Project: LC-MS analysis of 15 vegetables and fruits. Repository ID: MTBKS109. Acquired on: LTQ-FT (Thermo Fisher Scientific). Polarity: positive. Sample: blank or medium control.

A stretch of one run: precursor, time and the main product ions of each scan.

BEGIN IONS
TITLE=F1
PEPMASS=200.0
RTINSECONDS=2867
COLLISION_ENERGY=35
181.9 67
158.9 999
END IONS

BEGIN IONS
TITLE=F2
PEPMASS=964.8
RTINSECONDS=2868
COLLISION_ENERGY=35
948.3 157
939.8 999
936.3 524
914.3 613
810.6 117
683.5 385
567.7 670
END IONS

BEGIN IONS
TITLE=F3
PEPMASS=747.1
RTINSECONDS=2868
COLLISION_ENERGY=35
729.0 999
727.2 170
724.5 190
723.0 231
685.4 324
588.3 161
569.9 393
547.2 212
273.3 383
223.3 171
END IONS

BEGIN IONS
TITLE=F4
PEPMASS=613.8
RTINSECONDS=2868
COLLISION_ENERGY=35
596.2 229
595.0 322
524.0 225
481.4 177
455.3 433
415.5 242
349.4 306
308.8 185
307.3 999
273.0 151
END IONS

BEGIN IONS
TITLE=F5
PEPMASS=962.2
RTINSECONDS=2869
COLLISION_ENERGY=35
962.5 757
943.9 671
930.1 634
903.6 719
897.8 539
847.8 999
811.7 721
675.5 965
642.5 466
388.6 925
END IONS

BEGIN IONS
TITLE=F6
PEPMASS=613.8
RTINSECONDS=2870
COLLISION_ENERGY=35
613.8 485
596.1 685
583.8 823
577.6 579
571.3 858
455.3 463
349.5 999
305.3 557
265.2 877
200.1 470
END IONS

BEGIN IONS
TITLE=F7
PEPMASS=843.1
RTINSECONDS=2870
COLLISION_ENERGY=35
825.5 999
797.0 507
728.4 617
545.2 324
370.9 726
END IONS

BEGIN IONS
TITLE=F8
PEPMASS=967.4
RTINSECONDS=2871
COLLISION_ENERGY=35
948.7 999
947.8 624
941.3 314
920.9 310
713.8 530
END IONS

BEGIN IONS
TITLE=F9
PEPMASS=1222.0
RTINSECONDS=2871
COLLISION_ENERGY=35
1222.0 656
1090.9 374
1089.9 999
991.0 118
990.0 424
977.9 307
889.9 70
878.0 264
779.4 44
778.0 93
END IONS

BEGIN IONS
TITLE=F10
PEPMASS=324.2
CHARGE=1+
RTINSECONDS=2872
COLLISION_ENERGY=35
268.1 999
212.0 33
END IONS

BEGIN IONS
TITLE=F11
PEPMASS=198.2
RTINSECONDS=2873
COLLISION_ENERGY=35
120.9 546
110.7 411
107.0 624
99.9 309
96.8 904
95.0 582
93.0 392
82.8 999
80.8 540
68.9 414
END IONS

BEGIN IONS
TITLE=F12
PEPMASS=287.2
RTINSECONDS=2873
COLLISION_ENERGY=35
269.1 999
259.2 64
245.9 332
227.3 62
225.2 61
213.2 98
199.1 96
177.1 86
174.8 84
149.0 90
END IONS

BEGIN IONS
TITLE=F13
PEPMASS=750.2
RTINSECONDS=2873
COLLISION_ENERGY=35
750.4 603
731.2 303
729.0 482
714.3 418
712.1 999
704.0 467
693.6 552
628.0 533
595.1 381
440.4 672
END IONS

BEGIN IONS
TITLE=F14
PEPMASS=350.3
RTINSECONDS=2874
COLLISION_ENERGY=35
333.1 872
332.0 667
315.3 176
309.1 290
304.8 999
287.1 752
210.0 313
209.1 275
165.0 196
114.7 165
END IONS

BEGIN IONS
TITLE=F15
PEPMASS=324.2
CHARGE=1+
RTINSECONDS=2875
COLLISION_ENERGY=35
268.1 999
212.0 33
END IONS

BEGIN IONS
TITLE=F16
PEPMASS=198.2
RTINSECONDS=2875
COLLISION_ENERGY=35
120.9 506
114.0 374
106.9 493
99.9 386
96.9 948
94.9 471
93.0 411
82.9 999
80.9 447
68.9 405
END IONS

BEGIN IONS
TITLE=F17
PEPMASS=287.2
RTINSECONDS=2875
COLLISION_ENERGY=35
270.3 106
269.0 999
259.3 141
251.1 145
245.8 519
243.3 87
225.1 110
159.1 125
134.7 96
123.0 132
END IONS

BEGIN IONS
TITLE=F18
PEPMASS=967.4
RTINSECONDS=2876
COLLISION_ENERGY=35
967.7 589
949.2 350
906.8 999
824.7 583
583.9 745
END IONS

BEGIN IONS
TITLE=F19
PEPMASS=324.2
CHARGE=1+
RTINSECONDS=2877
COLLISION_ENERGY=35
268.1 999
END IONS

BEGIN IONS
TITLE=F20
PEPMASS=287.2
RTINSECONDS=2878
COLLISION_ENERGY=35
269.2 999
251.2 115
246.0 306
245.1 143
227.1 84
225.0 136
177.2 130
175.0 113
163.0 108
149.0 132
END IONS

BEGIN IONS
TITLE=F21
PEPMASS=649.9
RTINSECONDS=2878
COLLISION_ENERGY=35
649.5 975
632.0 999
631.2 226
620.7 510
614.3 407
613.7 612
611.9 987
586.6 345
488.9 527
424.9 570
END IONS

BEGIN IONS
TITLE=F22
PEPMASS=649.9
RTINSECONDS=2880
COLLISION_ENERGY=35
649.8 713
645.8 621
632.3 382
622.4 715
608.5 325
591.6 336
569.3 643
436.0 270
383.4 999
369.1 325
END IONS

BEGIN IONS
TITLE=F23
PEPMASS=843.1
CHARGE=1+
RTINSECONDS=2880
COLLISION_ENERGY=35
825.8 912
824.7 999
805.3 251
796.7 263
737.9 199
730.6 350
720.8 295
682.6 321
626.8 500
392.9 379
END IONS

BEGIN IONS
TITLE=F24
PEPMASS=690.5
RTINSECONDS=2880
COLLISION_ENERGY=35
688.8 364
681.3 270
672.4 595
671.5 664
654.8 891
653.9 541
652.2 284
423.2 369
388.5 265
329.5 999
END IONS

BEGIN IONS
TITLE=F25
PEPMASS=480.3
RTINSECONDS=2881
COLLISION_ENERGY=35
480.7 528
470.6 999
463.2 447
462.4 586
461.2 421
452.9 654
438.8 353
434.4 559
407.7 358
267.3 491
END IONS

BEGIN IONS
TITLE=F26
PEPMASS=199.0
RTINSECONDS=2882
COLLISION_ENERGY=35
181.0 388
158.0 999
121.0 294
111.0 372
106.9 400
96.8 587
93.0 320
82.9 582
80.9 368
68.9 369
END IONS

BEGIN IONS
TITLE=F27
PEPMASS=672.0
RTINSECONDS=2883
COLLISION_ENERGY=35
649.8 445
644.3 207
612.9 196
590.1 337
551.3 245
513.3 999
506.0 329
464.3 298
345.2 200
265.0 630
END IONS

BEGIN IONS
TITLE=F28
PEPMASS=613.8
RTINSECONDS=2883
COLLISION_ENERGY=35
587.7 723
567.6 684
478.0 518
455.1 876
415.2 681
351.3 331
349.4 440
343.3 342
308.6 341
307.6 999
END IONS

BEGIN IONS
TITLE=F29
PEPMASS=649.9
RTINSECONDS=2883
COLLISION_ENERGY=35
635.0 756
632.6 999
621.8 261
603.7 296
591.4 317
578.6 243
520.1 245
491.4 272
427.5 357
383.5 421
END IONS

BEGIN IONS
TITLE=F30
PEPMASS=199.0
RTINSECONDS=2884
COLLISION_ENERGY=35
181.0 422
157.9 999
121.0 516
110.9 545
106.9 391
96.9 641
95.0 292
82.9 703
80.8 353
68.9 408
END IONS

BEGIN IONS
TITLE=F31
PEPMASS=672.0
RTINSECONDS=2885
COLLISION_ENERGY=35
643.7 620
629.2 883
626.6 999
625.4 944
595.2 881
531.0 613
527.4 888
485.7 814
455.1 855
415.3 952
END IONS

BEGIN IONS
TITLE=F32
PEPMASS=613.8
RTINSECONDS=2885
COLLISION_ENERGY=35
596.0 355
595.2 723
570.7 289
561.8 320
551.9 507
541.8 388
397.3 293
309.3 435
307.3 966
305.3 999
END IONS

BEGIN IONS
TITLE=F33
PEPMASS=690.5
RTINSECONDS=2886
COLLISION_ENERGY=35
671.6 480
652.9 287
645.8 591
645.1 665
631.6 999
597.9 383
562.0 703
461.2 925
406.5 627
336.5 954
END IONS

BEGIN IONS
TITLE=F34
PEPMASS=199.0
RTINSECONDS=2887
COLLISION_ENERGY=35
181.1 663
157.9 999
120.9 517
111.0 579
107.0 450
96.9 780
94.9 476
82.8 865
80.9 448
68.8 425
END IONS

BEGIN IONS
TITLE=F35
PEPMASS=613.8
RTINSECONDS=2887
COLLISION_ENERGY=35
613.5 348
595.3 682
593.0 381
591.0 380
585.5 322
566.3 381
455.2 429
427.2 408
409.2 414
307.5 999
END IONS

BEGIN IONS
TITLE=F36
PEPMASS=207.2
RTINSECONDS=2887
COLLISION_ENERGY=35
189.0 137
186.4 31
179.1 57
166.0 58
150.9 999
145.0 248
133.0 507
88.8 211
END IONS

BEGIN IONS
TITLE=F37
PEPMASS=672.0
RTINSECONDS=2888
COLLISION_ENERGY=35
672.2 679
653.3 356
628.0 265
568.5 405
539.3 512
535.4 266
513.2 999
455.4 252
420.1 268
396.9 496
END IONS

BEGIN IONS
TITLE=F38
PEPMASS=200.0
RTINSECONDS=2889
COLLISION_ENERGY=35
181.9 83
158.8 999
108.1 30
END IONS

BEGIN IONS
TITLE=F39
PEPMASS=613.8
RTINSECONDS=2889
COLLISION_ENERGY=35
613.7 453
596.1 657
595.2 999
570.2 403
567.2 522
543.0 755
415.3 528
349.3 429
323.3 578
307.3 606
END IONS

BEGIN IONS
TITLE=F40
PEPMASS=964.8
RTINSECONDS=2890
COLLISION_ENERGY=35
946.2 999
920.2 901
837.2 852
762.2 602
END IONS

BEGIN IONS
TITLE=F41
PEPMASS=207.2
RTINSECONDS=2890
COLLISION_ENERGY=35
189.1 204
179.0 38
165.9 37
164.9 37
150.9 999
145.0 374
133.0 572
88.9 210
END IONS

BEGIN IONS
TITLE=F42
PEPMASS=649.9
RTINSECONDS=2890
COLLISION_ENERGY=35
649.7 999
640.4 519
634.7 632
631.1 792
602.9 967
584.9 724
531.8 690
416.0 673
375.3 661
342.1 812
END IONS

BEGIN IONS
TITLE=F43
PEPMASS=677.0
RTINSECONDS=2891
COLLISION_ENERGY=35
659.4 999
658.1 551
652.6 488
650.4 478
648.0 343
618.2 326
608.3 343
449.2 326
410.3 424
264.3 321
END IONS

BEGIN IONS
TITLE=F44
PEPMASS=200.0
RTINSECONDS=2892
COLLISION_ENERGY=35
182.0 59
164.3 39
158.9 999
112.0 34
82.9 38
69.9 36
END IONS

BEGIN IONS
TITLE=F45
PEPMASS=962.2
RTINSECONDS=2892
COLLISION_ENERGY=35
943.7 412
877.6 677
695.7 999
656.5 309
651.3 240
431.5 309
END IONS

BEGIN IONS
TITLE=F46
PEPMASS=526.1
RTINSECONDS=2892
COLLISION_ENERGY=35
517.5 441
516.7 362
509.2 911
507.9 916
485.1 495
481.3 367
480.4 614
308.9 999
243.5 338
176.9 493
END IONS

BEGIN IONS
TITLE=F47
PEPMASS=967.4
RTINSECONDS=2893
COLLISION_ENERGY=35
949.1 201
947.0 141
939.2 762
929.0 201
924.3 379
885.6 446
794.1 999
END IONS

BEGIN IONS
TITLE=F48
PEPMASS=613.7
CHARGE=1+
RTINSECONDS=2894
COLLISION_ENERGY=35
606.2 169
597.2 194
587.3 192
577.7 212
572.9 188
553.7 203
473.1 282
308.4 158
307.4 999
265.2 339
END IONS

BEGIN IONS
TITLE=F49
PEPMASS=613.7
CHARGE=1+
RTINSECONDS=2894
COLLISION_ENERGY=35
613.4 563
596.2 466
595.0 519
485.9 622
455.1 999
397.0 514
371.8 724
309.2 401
307.4 770
306.4 406
END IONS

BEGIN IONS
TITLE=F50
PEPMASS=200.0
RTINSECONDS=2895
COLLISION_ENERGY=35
182.0 61
158.9 999
158.0 66
122.0 34
83.0 32
END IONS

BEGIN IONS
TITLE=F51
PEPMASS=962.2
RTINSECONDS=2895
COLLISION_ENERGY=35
946.6 281
918.3 234
900.4 135
856.4 999
711.5 674
635.3 135
603.3 372
517.2 259
381.3 407
END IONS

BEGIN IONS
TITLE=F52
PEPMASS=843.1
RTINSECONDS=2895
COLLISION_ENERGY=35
825.9 500
825.3 689
806.3 156
800.5 999
798.1 231
789.1 356
783.6 552
END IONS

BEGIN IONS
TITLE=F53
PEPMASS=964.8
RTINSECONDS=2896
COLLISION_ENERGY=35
950.0 217
928.6 999
905.6 739
848.1 797
757.4 362
683.6 369
376.4 456
END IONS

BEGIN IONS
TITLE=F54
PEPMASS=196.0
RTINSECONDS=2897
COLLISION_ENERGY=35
179.1 67
178.0 218
175.4 132
168.1 196
161.1 94
154.8 999
152.0 185
139.1 586
138.0 240
134.0 69
END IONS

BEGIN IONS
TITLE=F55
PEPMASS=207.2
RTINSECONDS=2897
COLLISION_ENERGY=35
189.0 121
178.9 35
166.0 50
150.9 999
145.0 251
132.9 582
106.9 40
88.8 225
END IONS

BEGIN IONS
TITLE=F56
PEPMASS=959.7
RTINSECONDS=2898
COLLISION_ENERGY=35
943.4 999
916.6 433
863.1 257
800.5 368
702.7 325
676.6 274
END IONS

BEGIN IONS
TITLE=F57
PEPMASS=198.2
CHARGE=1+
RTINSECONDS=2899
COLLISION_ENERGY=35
121.0 494
114.0 318
110.8 352
107.0 461
97.0 999
95.0 505
93.0 379
82.8 902
80.9 540
68.9 523
END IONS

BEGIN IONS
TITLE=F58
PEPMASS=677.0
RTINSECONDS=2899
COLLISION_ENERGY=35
659.4 999
640.8 351
631.6 295
630.7 564
613.2 431
574.3 126
567.0 388
END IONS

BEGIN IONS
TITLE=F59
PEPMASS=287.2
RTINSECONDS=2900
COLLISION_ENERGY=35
269.1 999
259.1 68
246.0 266
245.3 115
241.0 67
229.0 73
207.0 71
162.9 89
148.9 89
121.0 82
END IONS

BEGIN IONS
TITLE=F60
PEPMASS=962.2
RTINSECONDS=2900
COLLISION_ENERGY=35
954.3 999
942.8 619
920.1 891
834.7 699
END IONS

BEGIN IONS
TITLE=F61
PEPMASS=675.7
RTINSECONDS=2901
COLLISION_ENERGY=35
675.7 346
667.1 317
659.1 450
657.5 999
639.2 520
602.2 341
547.3 514
528.0 380
471.5 392
341.0 496
END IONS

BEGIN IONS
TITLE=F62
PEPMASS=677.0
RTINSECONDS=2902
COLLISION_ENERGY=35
658.5 891
657.0 402
648.0 424
634.5 363
630.8 383
591.1 999
528.3 350
369.4 385
309.3 466
249.2 893
END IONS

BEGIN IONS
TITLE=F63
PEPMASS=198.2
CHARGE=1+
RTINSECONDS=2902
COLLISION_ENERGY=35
128.0 363
121.0 510
110.8 378
106.9 513
96.9 823
94.9 395
92.9 443
82.9 999
80.9 490
68.9 417
END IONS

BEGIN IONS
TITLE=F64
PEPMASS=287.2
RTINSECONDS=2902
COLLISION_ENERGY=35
270.1 77
269.1 999
246.0 490
245.4 185
241.0 112
231.1 111
224.9 111
199.0 85
149.0 106
147.0 85
END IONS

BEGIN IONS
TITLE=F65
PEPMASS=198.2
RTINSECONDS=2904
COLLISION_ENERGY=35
120.9 534
114.0 273
106.9 668
99.9 313
96.9 945
94.9 389
92.9 383
82.9 999
80.9 504
68.9 385
END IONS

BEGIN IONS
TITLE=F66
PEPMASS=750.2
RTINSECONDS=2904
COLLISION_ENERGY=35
733.7 467
732.4 999
729.8 155
704.1 198
701.3 156
678.3 310
570.8 211
568.5 214
549.9 176
437.1 214
END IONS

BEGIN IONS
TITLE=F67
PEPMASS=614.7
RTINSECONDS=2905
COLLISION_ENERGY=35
605.0 261
597.7 261
597.1 967
596.3 369
571.3 377
569.1 257
567.9 307
554.0 301
308.6 250
307.4 999
END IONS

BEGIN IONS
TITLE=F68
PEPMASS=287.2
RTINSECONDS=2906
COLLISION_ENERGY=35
269.2 999
245.9 447
227.1 99
217.2 97
215.1 125
213.1 103
187.0 135
175.1 168
173.1 97
163.1 120
END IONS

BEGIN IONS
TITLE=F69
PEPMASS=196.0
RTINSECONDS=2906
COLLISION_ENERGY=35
178.1 147
175.5 73
166.3 52
161.1 73
154.8 999
151.9 124
139.0 472
138.1 196
135.1 62
134.0 98
END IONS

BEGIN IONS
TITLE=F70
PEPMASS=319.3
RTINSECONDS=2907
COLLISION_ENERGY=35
301.4 401
300.5 160
291.1 206
283.2 221
277.7 385
263.2 148
261.1 170
199.4 157
179.1 999
116.9 260
END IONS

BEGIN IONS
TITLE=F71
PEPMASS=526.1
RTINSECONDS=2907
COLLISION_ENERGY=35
509.9 246
509.1 819
508.3 916
507.4 611
471.1 514
385.3 999
367.1 764
351.9 405
328.3 311
327.3 751
END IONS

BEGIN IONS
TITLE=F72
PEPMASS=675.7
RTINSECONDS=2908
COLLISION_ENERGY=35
658.1 999
656.8 737
640.0 290
638.5 430
637.0 284
635.8 503
480.9 538
413.3 792
325.3 236
286.2 329
END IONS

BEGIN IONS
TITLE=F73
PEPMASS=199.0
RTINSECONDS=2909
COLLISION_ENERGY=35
181.1 437
157.9 999
120.9 495
110.9 757
107.0 409
96.9 666
94.8 570
82.9 901
80.9 523
68.8 496
END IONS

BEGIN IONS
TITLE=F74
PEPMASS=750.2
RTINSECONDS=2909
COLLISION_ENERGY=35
747.9 510
741.9 583
732.8 955
731.7 472
707.1 999
668.8 587
572.6 478
509.5 461
470.3 670
309.3 554
END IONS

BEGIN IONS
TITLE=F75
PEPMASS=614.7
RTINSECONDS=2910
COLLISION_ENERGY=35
605.8 376
597.3 416
596.5 419
594.9 376
579.7 398
578.3 339
381.4 400
341.2 440
323.5 356
307.5 999
END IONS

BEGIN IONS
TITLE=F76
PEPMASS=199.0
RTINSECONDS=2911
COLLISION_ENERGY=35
181.1 452
157.9 999
121.0 477
111.0 520
106.9 563
96.9 698
92.9 417
82.9 764
80.9 460
68.8 481
END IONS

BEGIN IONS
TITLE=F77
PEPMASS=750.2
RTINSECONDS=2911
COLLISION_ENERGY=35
750.5 378
732.2 999
714.1 398
707.1 360
706.3 214
705.1 433
693.8 361
591.3 273
576.8 226
305.0 215
END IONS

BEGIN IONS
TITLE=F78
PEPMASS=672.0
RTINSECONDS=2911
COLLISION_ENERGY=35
671.6 999
663.5 637
655.4 515
653.9 759
652.9 577
626.9 564
620.5 955
455.0 644
286.0 566
265.1 888
END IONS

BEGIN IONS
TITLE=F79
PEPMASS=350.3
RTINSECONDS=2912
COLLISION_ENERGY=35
333.1 999
332.0 282
315.1 91
314.5 171
308.3 85
305.1 251
303.9 89
300.9 127
287.0 284
237.0 86
END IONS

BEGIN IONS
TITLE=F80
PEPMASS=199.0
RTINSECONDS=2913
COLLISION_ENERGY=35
181.1 613
157.8 999
121.0 355
110.9 637
107.0 542
96.9 910
94.9 408
82.9 695
80.9 382
68.9 381
END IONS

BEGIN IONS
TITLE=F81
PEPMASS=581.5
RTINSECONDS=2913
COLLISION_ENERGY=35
564.1 661
563.3 928
562.6 734
553.3 396
546.1 923
543.6 999
539.8 677
534.8 821
523.1 440
342.1 362
END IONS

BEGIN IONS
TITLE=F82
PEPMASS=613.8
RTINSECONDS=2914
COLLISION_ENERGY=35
596.1 154
595.3 999
586.2 296
562.0 154
473.1 187
415.0 410
349.5 308
343.2 234
307.4 459
305.2 235
END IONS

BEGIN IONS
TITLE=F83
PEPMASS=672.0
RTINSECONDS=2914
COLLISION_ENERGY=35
671.8 458
654.0 999
637.2 625
636.3 354
613.2 340
524.4 287
460.9 260
455.4 322
309.0 616
265.2 251
END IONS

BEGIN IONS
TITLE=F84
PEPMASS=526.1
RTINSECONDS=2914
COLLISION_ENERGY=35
509.1 999
508.3 709
507.5 490
480.3 158
385.1 343
366.9 436
327.3 330
309.4 280
235.2 188
221.1 226
END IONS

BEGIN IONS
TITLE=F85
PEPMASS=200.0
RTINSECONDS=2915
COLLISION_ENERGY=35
181.8 62
158.8 999
END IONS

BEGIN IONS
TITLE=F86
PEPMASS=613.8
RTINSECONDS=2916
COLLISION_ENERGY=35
613.7 260
596.6 201
595.7 866
570.0 999
554.7 465
551.2 286
473.0 219
349.2 514
307.4 911
306.3 390
END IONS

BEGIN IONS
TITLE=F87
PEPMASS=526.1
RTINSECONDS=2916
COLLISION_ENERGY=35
519.8 419
509.3 999
508.3 642
484.6 452
385.2 438
367.2 439
327.1 828
292.9 325
282.1 347
220.8 408
END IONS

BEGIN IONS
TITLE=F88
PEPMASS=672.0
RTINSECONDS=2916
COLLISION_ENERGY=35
654.2 498
636.0 556
618.5 480
616.8 492
579.7 525
513.1 415
473.2 999
469.3 501
336.1 524
319.8 461
END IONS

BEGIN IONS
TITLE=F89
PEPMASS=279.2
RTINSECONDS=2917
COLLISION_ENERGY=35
261.1 440
251.0 218
243.2 126
237.9 117
237.2 179
235.0 140
219.2 117
204.9 999
166.8 691
148.9 466
END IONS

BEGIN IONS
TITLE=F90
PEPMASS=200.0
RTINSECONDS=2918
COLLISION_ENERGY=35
182.0 52
158.9 999
122.0 37
END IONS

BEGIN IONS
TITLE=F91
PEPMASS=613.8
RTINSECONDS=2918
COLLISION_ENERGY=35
595.6 999
585.6 359
485.1 395
442.9 344
415.1 755
397.3 318
390.2 419
313.0 324
307.5 834
305.3 933
END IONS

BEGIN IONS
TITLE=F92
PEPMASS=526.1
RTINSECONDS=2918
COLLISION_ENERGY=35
516.5 206
511.5 178
509.3 999
508.3 449
507.2 159
505.5 166
423.4 233
367.3 256
287.3 330
221.1 157
END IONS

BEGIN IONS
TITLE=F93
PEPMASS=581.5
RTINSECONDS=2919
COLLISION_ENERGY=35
573.1 753
572.0 272
569.9 495
564.0 999
563.0 788
561.1 651
515.4 316
495.8 265
425.9 270
253.4 693
END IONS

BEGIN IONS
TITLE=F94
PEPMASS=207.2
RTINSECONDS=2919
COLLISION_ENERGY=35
189.0 100
179.0 45
165.9 47
163.0 31
150.9 999
145.0 349
133.0 482
119.1 34
88.9 209
END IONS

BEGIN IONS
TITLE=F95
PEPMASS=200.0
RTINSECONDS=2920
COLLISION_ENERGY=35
182.0 53
158.9 999
158.2 74
END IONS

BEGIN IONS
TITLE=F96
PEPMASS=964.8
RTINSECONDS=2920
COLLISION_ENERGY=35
964.5 999
946.6 208
928.5 939
921.7 220
END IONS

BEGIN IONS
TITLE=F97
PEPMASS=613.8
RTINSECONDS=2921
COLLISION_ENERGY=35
597.2 176
596.5 307
595.8 999
591.1 183
558.3 444
551.2 331
454.8 209
415.1 220
349.5 264
309.3 205
END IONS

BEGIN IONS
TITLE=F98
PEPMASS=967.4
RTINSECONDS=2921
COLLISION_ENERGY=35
841.6 286
656.5 999
631.6 808
597.7 428
END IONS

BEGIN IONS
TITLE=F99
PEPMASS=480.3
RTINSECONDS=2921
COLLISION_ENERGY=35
480.6 346
463.3 577
462.4 999
455.1 313
438.8 421
435.1 379
431.3 510
391.5 312
367.4 420
283.3 306
END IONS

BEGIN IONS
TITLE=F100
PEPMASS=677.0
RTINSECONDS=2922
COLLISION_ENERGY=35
676.7 390
659.3 377
658.5 311
647.8 999
639.7 375
630.8 222
570.9 261
567.4 190
542.6 297
464.2 440
END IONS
